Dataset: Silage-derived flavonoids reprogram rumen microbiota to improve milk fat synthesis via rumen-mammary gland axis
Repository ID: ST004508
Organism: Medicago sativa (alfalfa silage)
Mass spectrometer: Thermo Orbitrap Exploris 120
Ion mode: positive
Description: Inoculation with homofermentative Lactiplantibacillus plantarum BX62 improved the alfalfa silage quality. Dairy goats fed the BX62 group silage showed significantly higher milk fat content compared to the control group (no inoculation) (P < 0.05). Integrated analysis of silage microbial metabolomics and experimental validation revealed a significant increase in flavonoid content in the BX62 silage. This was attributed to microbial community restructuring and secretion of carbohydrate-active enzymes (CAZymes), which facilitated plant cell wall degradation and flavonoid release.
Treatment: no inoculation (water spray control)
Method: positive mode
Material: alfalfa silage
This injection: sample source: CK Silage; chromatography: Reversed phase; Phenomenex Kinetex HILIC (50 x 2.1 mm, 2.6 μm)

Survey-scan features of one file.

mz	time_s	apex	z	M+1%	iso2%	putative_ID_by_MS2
84.081	342	5.6e7	-	-	-
84.081	343	5.7e7	-	-	-
84.081	344	5.6e7	-	-	-
413.378	344	1.1e7	1	31	5
611.365	346	7.7e7	1	45	10
575.504	347	2.2e7	1	39	18	C37H67O4+
687.496	348	1.9e7	1	44	14	C38H72O8P+
711.496	348	1.2e7	1	44	-
102.128	349	1.1e7	-	-	-	C6H16N+
554.515	350	1.7e7	1	38	7	C34H67NO4 [M+H]+
88.112	351	1.1e7	-	-	-	C5H14N+
732.554	351	1.7e7	1	43	16
128.143	351	1.1e7	1	9	-	C8H18N+
102.128	352	1.6e7	1	7	-	C6H16N+
102.091	352	1.3e7	-	-	-	C5H12NO+
84.081	353	7.8e7	-	-	-	C5H10N+
593.276	353	7.4e7	1	40	8
535.271	353	3.1e7	1	37	7
88.112	353	1.6e7	1	5	-	C5H14N+
282.279	354	1.0e8	1	20	2	C18H36NO+
84.081	354	6.1e7	-	-	-	C5H10N+
256.264	354	1.2e7	1	17	-
316.285	354	1.1e7	1	21	2
104.992	357	4.6e7	-	-	-
